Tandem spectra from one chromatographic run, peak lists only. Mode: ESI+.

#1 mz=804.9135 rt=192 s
MZ=70.0319|INT=6  MZ=84.0491|INT=7  MZ=129.0772|INT=13  MZ=166.0647|INT=10  MZ=197.1093|INT=7  MZ=226.1387|INT=9  MZ=229.1378|INT=6  MZ=240.1194|INT=8  MZ=244.1143|INT=10  MZ=263.1255|INT=100  MZ=264.1291|INT=18  MZ=326.1621|INT=7  MZ=341.1719|INT=8  MZ=351.1942|INT=13  MZ=379.1907|INT=9  MZ=389.1785|INT=14  MZ=392.1734|INT=6  MZ=478.2615|INT=10  MZ=588.3029|INT=6  MZ=633.3138|INT=7  MZ=802.9467|INT=12  MZ=804.9135|INT=52

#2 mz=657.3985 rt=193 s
MZ=70.0318|INT=3  MZ=126.0293|INT=3  MZ=169.1126|INT=4  MZ=171.1284|INT=10  MZ=195.0940|INT=4  MZ=197.1100|INT=5  MZ=199.1258|INT=15  MZ=263.1257|INT=55  MZ=264.1288|INT=9  MZ=360.1837|INT=100  MZ=361.1867|INT=26  MZ=362.1890|INT=3  MZ=459.2556|INT=4

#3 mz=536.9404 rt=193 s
MZ=70.0320|INT=26  MZ=84.0497|INT=15  MZ=120.0544|INT=15  MZ=129.0770|INT=25  MZ=136.0513|INT=14  MZ=166.0645|INT=12  MZ=169.1125|INT=28  MZ=183.1292|INT=16  MZ=197.1097|INT=19  MZ=211.1268|INT=25  MZ=215.1217|INT=27  MZ=217.1168|INT=13  MZ=226.1389|INT=21  MZ=229.1388|INT=16  MZ=240.1199|INT=10  MZ=245.1137|INT=11  MZ=263.1252|INT=100  MZ=264.1293|INT=16  MZ=310.2024|INT=8  MZ=326.1613|INT=10  MZ=371.1666|INT=7  MZ=389.1786|INT=16

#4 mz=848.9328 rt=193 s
MZ=120.0544|INT=4  MZ=244.1142|INT=22  MZ=245.1151|INT=4  MZ=263.1251|INT=16  MZ=341.1726|INT=100  MZ=342.1754|INT=19  MZ=474.2056|INT=9  MZ=488.2456|INT=6  MZ=530.7811|INT=4  MZ=673.3408|INT=3  MZ=684.3491|INT=16  MZ=685.3503|INT=6  MZ=825.9194|INT=7  MZ=826.4200|INT=5

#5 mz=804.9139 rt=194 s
MZ=70.0318|INT=9  MZ=86.0659|INT=9  MZ=120.0547|INT=9  MZ=129.0768|INT=15  MZ=166.0650|INT=12  MZ=183.1290|INT=8  MZ=226.1386|INT=11  MZ=229.1385|INT=11  MZ=244.1136|INT=14  MZ=245.1133|INT=8  MZ=263.1252|INT=100  MZ=264.1281|INT=16  MZ=326.1622|INT=8  MZ=341.1722|INT=13  MZ=351.1939|INT=19  MZ=379.1894|INT=11  MZ=389.1775|INT=14  MZ=478.2613|INT=14  MZ=500.2487|INT=9  MZ=588.3019|INT=7  MZ=802.9450|INT=13  MZ=804.9131|INT=45

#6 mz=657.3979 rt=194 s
MZ=70.0318|INT=4  MZ=126.0295|INT=3  MZ=169.1126|INT=4  MZ=171.1283|INT=9  MZ=195.0942|INT=4  MZ=197.1099|INT=5  MZ=199.1259|INT=16  MZ=263.1255|INT=55  MZ=264.1287|INT=9  MZ=360.1835|INT=100  MZ=361.1866|INT=26  MZ=459.2558|INT=4

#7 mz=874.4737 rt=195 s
MZ=183.1291|INT=10  MZ=226.1029|INT=5  MZ=229.1388|INT=5  MZ=244.1142|INT=5  MZ=263.1252|INT=15  MZ=266.0995|INT=14  MZ=289.1492|INT=6  MZ=341.1724|INT=10  MZ=351.1940|INT=61  MZ=352.1981|INT=13  MZ=379.1899|INT=42  MZ=380.1929|INT=9  MZ=426.1721|INT=5  MZ=450.2661|INT=20  MZ=451.2708|INT=5  MZ=478.2625|INT=43  MZ=479.2651|INT=9  MZ=521.7746|INT=6  MZ=525.2431|INT=5  MZ=591.3492|INT=10  MZ=644.3812|INT=6  MZ=874.4707|INT=100

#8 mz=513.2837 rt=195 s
MZ=70.0317|INT=21  MZ=86.0652|INT=10  MZ=120.0542|INT=28  MZ=136.0514|INT=9  MZ=171.1282|INT=35  MZ=183.1293|INT=12  MZ=199.1257|INT=10  MZ=211.1259|INT=9  MZ=217.1159|INT=20  MZ=226.1025|INT=9  MZ=227.0870|INT=12  MZ=229.1380|INT=15  MZ=245.0988|INT=100  MZ=246.1033|INT=11  MZ=263.1257|INT=9  MZ=342.1724|INT=28  MZ=343.1763|INT=8  MZ=358.2030|INT=9  MZ=427.2642|INT=13  MZ=455.2598|INT=27  MZ=456.2620|INT=9  MZ=472.2894|INT=14

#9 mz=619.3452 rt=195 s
MZ=70.0317|INT=9  MZ=86.0655|INT=14  MZ=120.0544|INT=34  MZ=183.1295|INT=13  MZ=189.0674|INT=60  MZ=233.1492|INT=49  MZ=261.1454|INT=46  MZ=262.1487|INT=10  MZ=263.1260|INT=11  MZ=318.1708|INT=73  MZ=319.1734|INT=20  MZ=331.9449|INT=13  MZ=393.9641|INT=21  MZ=403.2633|INT=24  MZ=413.9707|INT=12  MZ=415.9663|INT=14  MZ=455.9832|INT=19  MZ=475.9904|INT=22  MZ=477.9853|INT=37  MZ=540.0038|INT=100  MZ=541.0072|INT=9  MZ=558.0153|INT=34

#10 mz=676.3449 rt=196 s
MZ=70.0318|INT=8  MZ=104.0243|INT=6  MZ=120.0544|INT=9  MZ=166.0645|INT=10  MZ=181.0774|INT=6  MZ=189.0680|INT=8  MZ=201.0879|INT=6  MZ=209.0744|INT=6  MZ=213.1061|INT=11  MZ=217.1165|INT=9  MZ=226.1388|INT=13  MZ=229.0844|INT=6  MZ=245.1129|INT=7  MZ=263.1253|INT=100  MZ=264.1285|INT=18  MZ=326.1614|INT=5  MZ=375.1947|INT=8  MZ=376.1616|INT=15  MZ=389.2113|INT=5  MZ=460.2876|INT=9  MZ=488.2832|INT=8  MZ=676.3427|INT=14

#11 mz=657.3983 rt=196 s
MZ=70.0317|INT=4  MZ=116.0436|INT=4  MZ=126.0291|INT=3  MZ=169.1125|INT=5  MZ=171.1283|INT=8  MZ=195.0943|INT=3  MZ=197.1095|INT=6  MZ=199.1258|INT=13  MZ=217.1164|INT=4  MZ=226.1389|INT=5  MZ=227.0865|INT=5  MZ=263.1253|INT=52  MZ=264.1284|INT=9  MZ=360.1833|INT=100  MZ=361.1866|INT=25  MZ=459.2554|INT=4

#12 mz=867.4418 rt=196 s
MZ=70.0320|INT=6  MZ=101.0423|INT=5  MZ=211.1272|INT=4  MZ=226.1020|INT=6  MZ=229.1391|INT=4  MZ=230.0977|INT=36  MZ=231.0996|INT=5  MZ=244.1143|INT=5  MZ=263.1248|INT=19  MZ=297.1080|INT=11  MZ=298.1068|INT=12  MZ=341.1725|INT=5  MZ=343.1880|INT=11  MZ=360.1828|INT=4  MZ=426.1717|INT=100  MZ=427.1750|INT=24  MZ=428.1761|INT=4  MZ=497.2476|INT=15  MZ=525.2437|INT=61  MZ=526.2464|INT=19  MZ=638.3284|INT=15  MZ=639.3319|INT=6

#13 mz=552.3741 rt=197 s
MZ=70.0317|INT=31  MZ=86.0656|INT=20  MZ=120.0543|INT=27  MZ=126.0294|INT=11  MZ=129.0768|INT=13  MZ=136.0508|INT=19  MZ=155.0593|INT=12  MZ=169.1131|INT=12  MZ=183.1292|INT=90  MZ=184.1328|INT=11  MZ=195.0934|INT=12  MZ=211.1264|INT=74  MZ=217.1165|INT=11  MZ=229.1389|INT=25  MZ=230.0980|INT=13  MZ=245.1710|INT=12  MZ=263.1245|INT=25  MZ=308.1852|INT=14  MZ=326.1975|INT=20  MZ=342.2296|INT=32  MZ=439.2862|INT=100  MZ=440.2892|INT=29

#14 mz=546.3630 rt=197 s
MZ=70.0318|INT=24  MZ=72.0476|INT=14  MZ=120.0544|INT=11  MZ=129.0770|INT=10  MZ=136.0507|INT=9  MZ=169.1125|INT=25  MZ=171.1283|INT=91  MZ=172.1315|INT=9  MZ=183.1294|INT=21  MZ=197.1097|INT=26  MZ=199.1255|INT=100  MZ=200.1280|INT=13  MZ=211.1264|INT=11  MZ=229.1391|INT=14  MZ=230.0972|INT=19  MZ=249.1450|INT=10  MZ=263.1249|INT=68  MZ=264.1283|INT=20  MZ=296.1842|INT=12  MZ=298.2004|INT=22  MZ=360.1834|INT=31  MZ=361.1859|INT=16

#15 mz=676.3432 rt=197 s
MZ=70.0317|INT=9  MZ=104.0244|INT=8  MZ=120.0543|INT=9  MZ=166.0649|INT=11  MZ=169.1126|INT=4  MZ=181.0772|INT=7  MZ=189.0677|INT=5  MZ=201.0873|INT=6  MZ=209.0746|INT=6  MZ=213.1058|INT=5  MZ=217.1168|INT=10  MZ=226.1391|INT=15  MZ=229.0842|INT=6  MZ=245.1136|INT=7  MZ=263.1254|INT=100  MZ=264.1287|INT=19  MZ=326.1614|INT=7  MZ=375.1945|INT=4  MZ=376.1613|INT=16  MZ=389.2114|INT=6  MZ=460.2872|INT=4  MZ=676.3427|INT=12

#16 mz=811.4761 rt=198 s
MZ=155.0591|INT=6  MZ=169.1124|INT=5  MZ=197.1099|INT=5  MZ=226.1388|INT=5  MZ=254.1357|INT=14  MZ=263.1254|INT=22  MZ=264.1283|INT=3  MZ=308.1860|INT=4  MZ=325.2136|INT=14  MZ=353.2098|INT=22  MZ=354.2129|INT=5  MZ=360.1833|INT=100  MZ=361.1863|INT=24  MZ=362.1886|INT=3  MZ=407.2591|INT=3  MZ=424.2863|INT=14  MZ=425.2893|INT=4  MZ=452.2820|INT=18  MZ=453.2850|INT=5  MZ=459.2562|INT=4  MZ=811.4741|INT=6

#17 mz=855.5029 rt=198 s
MZ=197.1101|INT=7  MZ=199.0895|INT=4  MZ=263.1255|INT=18  MZ=296.1855|INT=7  MZ=298.1650|INT=18  MZ=360.1835|INT=100  MZ=361.1866|INT=22  MZ=369.2421|INT=6  MZ=395.2587|INT=4  MZ=397.2382|INT=36  MZ=398.2414|INT=8  MZ=459.2560|INT=5  MZ=468.3143|INT=7  MZ=478.2990|INT=6  MZ=496.3099|INT=36  MZ=497.3128|INT=10  MZ=855.5018|INT=17

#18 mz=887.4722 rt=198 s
MZ=155.0590|INT=5  MZ=183.1295|INT=7  MZ=211.1267|INT=5  MZ=233.1127|INT=7  MZ=252.1199|INT=6  MZ=261.1097|INT=8  MZ=326.1976|INT=4  MZ=337.2141|INT=31  MZ=338.2168|INT=6  MZ=365.2107|INT=43  MZ=366.2137|INT=9  MZ=408.1855|INT=4  MZ=480.2784|INT=50  MZ=481.2810|INT=13  MZ=505.2423|INT=4  MZ=512.2836|INT=4  MZ=562.2639|INT=4  MZ=627.3505|INT=9  MZ=744.4109|INT=6  MZ=772.4062|INT=13  MZ=773.4097|INT=6  MZ=887.4713|INT=100

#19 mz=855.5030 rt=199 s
MZ=169.1124|INT=4  MZ=197.1099|INT=7  MZ=199.0895|INT=4  MZ=263.1255|INT=21  MZ=264.1286|INT=3  MZ=296.1854|INT=8  MZ=298.1648|INT=20  MZ=360.1834|INT=100  MZ=361.1866|INT=23  MZ=369.2415|INT=7  MZ=395.2585|INT=5  MZ=397.2379|INT=37  MZ=398.2407|INT=8  MZ=459.2558|INT=5  MZ=468.3144|INT=7  MZ=478.2987|INT=6  MZ=496.3096|INT=34  MZ=497.3124|INT=10  MZ=855.5012|INT=15

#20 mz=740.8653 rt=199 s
MZ=70.0317|INT=6  MZ=166.0648|INT=9  MZ=167.0613|INT=5  MZ=185.0723|INT=9  MZ=209.0748|INT=5  MZ=217.1164|INT=21  MZ=226.1389|INT=14  MZ=233.0797|INT=15  MZ=245.1132|INT=12  MZ=261.0764|INT=7  MZ=263.1253|INT=100  MZ=264.1287|INT=18  MZ=326.1611|INT=5  MZ=351.1943|INT=6  MZ=374.1632|INT=4  MZ=389.2115|INT=5  MZ=588.3024|INT=4  MZ=610.8202|INT=10  MZ=611.3220|INT=9  MZ=633.3403|INT=4  MZ=714.3854|INT=14  MZ=715.3885|INT=6

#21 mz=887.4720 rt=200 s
MZ=155.0591|INT=5  MZ=183.1292|INT=8  MZ=211.1267|INT=6  MZ=233.1125|INT=7  MZ=252.1201|INT=6  MZ=261.1094|INT=9  MZ=268.1517|INT=4  MZ=337.2141|INT=33  MZ=338.2171|INT=6  MZ=365.2103|INT=45  MZ=366.2137|INT=9  MZ=408.1852|INT=4  MZ=480.2779|INT=53  MZ=481.2812|INT=13  MZ=505.2420|INT=4  MZ=512.2842|INT=4  MZ=562.2646|INT=4  MZ=627.3507|INT=10  MZ=744.4105|INT=6  MZ=772.4059|INT=14  MZ=773.4100|INT=6  MZ=887.4717|INT=100

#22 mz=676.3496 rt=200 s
MZ=120.0545|INT=23  MZ=177.0818|INT=13  MZ=189.0681|INT=82  MZ=205.0794|INT=19  MZ=213.1063|INT=19  MZ=226.1389|INT=16  MZ=245.1500|INT=12  MZ=263.1255|INT=100  MZ=264.1282|INT=17  MZ=273.1469|INT=29  MZ=318.1712|INT=18  MZ=347.1996|INT=26  MZ=375.1953|INT=60  MZ=376.1620|INT=15  MZ=376.1985|INT=15  MZ=386.2371|INT=20  MZ=443.2608|INT=13  MZ=460.2877|INT=81  MZ=461.2906|INT=25  MZ=488.2829|INT=60  MZ=489.2867|INT=22  MZ=676.3567|INT=13

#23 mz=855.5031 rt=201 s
MZ=169.1125|INT=4  MZ=197.1100|INT=8  MZ=199.0896|INT=4  MZ=229.1390|INT=4  MZ=263.1254|INT=21  MZ=264.1284|INT=3  MZ=296.1856|INT=8  MZ=298.1649|INT=20  MZ=341.1726|INT=3  MZ=360.1833|INT=100  MZ=361.1867|INT=22  MZ=369.2410|INT=6  MZ=395.2576|INT=4  MZ=397.2378|INT=36  MZ=398.2409|INT=8  MZ=459.2556|INT=4  MZ=468.3143|INT=7  MZ=478.2982|INT=6  MZ=496.3099|INT=33  MZ=497.3125|INT=10  MZ=552.3739|INT=4  MZ=855.5014|INT=13

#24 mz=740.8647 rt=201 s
MZ=70.0321|INT=8  MZ=120.0549|INT=5  MZ=166.0645|INT=10  MZ=167.0603|INT=5  MZ=185.0724|INT=6  MZ=209.0751|INT=6  MZ=217.1168|INT=21  MZ=226.1391|INT=17  MZ=229.1392|INT=5  MZ=233.0796|INT=10  MZ=245.1139|INT=9  MZ=261.0773|INT=5  MZ=263.1254|INT=100  MZ=264.1283|INT=18  MZ=326.1616|INT=5  MZ=341.1724|INT=5  MZ=351.1934|INT=7  MZ=389.2105|INT=4  MZ=588.3026|INT=4  MZ=610.8218|INT=6  MZ=714.3848|INT=13  MZ=715.3903|INT=5

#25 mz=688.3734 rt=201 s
MZ=70.0317|INT=11  MZ=116.0438|INT=22  MZ=155.0590|INT=6  MZ=169.1124|INT=100  MZ=170.1154|INT=11  MZ=197.1097|INT=23  MZ=310.2010|INT=8  MZ=338.1253|INT=62  MZ=339.1284|INT=11  MZ=409.2021|INT=55  MZ=410.2045|INT=14  MZ=410.2440|INT=6  MZ=437.1976|INT=79  MZ=438.2014|INT=20  MZ=550.2852|INT=19  MZ=551.2886|INT=6  MZ=568.3332|INT=15  MZ=568.8347|INT=11  MZ=573.3125|INT=13  MZ=574.3182|INT=8  MZ=607.3073|INT=9  MZ=683.3992|INT=7

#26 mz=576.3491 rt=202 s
MZ=70.0318|INT=16  MZ=86.0655|INT=34  MZ=155.0589|INT=15  MZ=183.1292|INT=33  MZ=211.1267|INT=23  MZ=231.1543|INT=51  MZ=342.1939|INT=15  MZ=342.6959|INT=10  MZ=356.1917|INT=14  MZ=390.7227|INT=45  MZ=391.2236|INT=24  MZ=404.7202|INT=100  MZ=405.2215|INT=58  MZ=405.7236|INT=15  MZ=410.2451|INT=14  MZ=447.2662|INT=28  MZ=447.7672|INT=19  MZ=461.2667|INT=34  MZ=461.7656|INT=19  MZ=517.8091|INT=11  MZ=518.3089|INT=10  MZ=574.3566|INT=47

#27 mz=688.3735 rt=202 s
MZ=70.0319|INT=11  MZ=116.0437|INT=23  MZ=169.1125|INT=100  MZ=170.1161|INT=12  MZ=197.1100|INT=26  MZ=310.2021|INT=7  MZ=338.1252|INT=63  MZ=339.1288|INT=11  MZ=367.2259|INT=6  MZ=409.2021|INT=55  MZ=410.2047|INT=15  MZ=410.2451|INT=6  MZ=437.1980|INT=79  MZ=438.2010|INT=19  MZ=550.2852|INT=16  MZ=551.2901|INT=6  MZ=568.3330|INT=14  MZ=568.8339|INT=11  MZ=573.3135|INT=14  MZ=574.3181|INT=7  MZ=607.3073|INT=8  MZ=683.4010|INT=8

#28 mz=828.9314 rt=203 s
MZ=115.0594|INT=5  MZ=209.0746|INT=5  MZ=226.1025|INT=17  MZ=244.1142|INT=25  MZ=245.1156|INT=5  MZ=323.1614|INT=7  MZ=341.1728|INT=100  MZ=342.1756|INT=20  MZ=395.2224|INT=7  MZ=406.2026|INT=7  MZ=434.1985|INT=21  MZ=435.2011|INT=5  MZ=436.2504|INT=7  MZ=488.2466|INT=5  MZ=526.2669|INT=12  MZ=527.2705|INT=4  MZ=531.2543|INT=8  MZ=616.3452|INT=7  MZ=644.3414|INT=11  MZ=645.3442|INT=10  MZ=673.3397|INT=24  MZ=674.3423|INT=10

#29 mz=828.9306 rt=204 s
MZ=115.0595|INT=5  MZ=198.1051|INT=4  MZ=209.0743|INT=4  MZ=226.1022|INT=17  MZ=244.1143|INT=25  MZ=245.1157|INT=5  MZ=323.1611|INT=6  MZ=341.1728|INT=100  MZ=342.1752|INT=19  MZ=395.2224|INT=7  MZ=406.2022|INT=7  MZ=434.1982|INT=20  MZ=435.2010|INT=5  MZ=436.2502|INT=7  MZ=488.2471|INT=5  MZ=526.2668|INT=12  MZ=531.2540|INT=9  MZ=616.3449|INT=6  MZ=644.3406|INT=11  MZ=645.3436|INT=10  MZ=673.3391|INT=24  MZ=674.3414|INT=10

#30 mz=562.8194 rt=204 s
MZ=70.0318|INT=12  MZ=72.0476|INT=6  MZ=120.0548|INT=14  MZ=171.1285|INT=41  MZ=195.0935|INT=6  MZ=199.0893|INT=9  MZ=199.1253|INT=48  MZ=200.1284|INT=7  MZ=209.0750|INT=6  MZ=217.1166|INT=11  MZ=227.0860|INT=12  MZ=245.0989|INT=100  MZ=246.1023|INT=13  MZ=342.1719|INT=27  MZ=344.1725|INT=12  MZ=358.2046|INT=9  MZ=427.2654|INT=12  MZ=455.2603|INT=26  MZ=456.2631|INT=10  MZ=472.2871|INT=11  MZ=486.2672|INT=8  MZ=555.3295|INT=8

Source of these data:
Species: Staphylococcus sp.
Acquired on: impact HD
Study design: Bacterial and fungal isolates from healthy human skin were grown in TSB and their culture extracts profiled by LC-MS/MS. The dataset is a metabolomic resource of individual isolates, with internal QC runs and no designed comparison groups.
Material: culture extract of skin isolate
Extract: SPE HLB, 100% MeOH elution
Medium: TSB
Setting: human skin isolate
Dataset: Human Skin Microbiome Isolates
Repository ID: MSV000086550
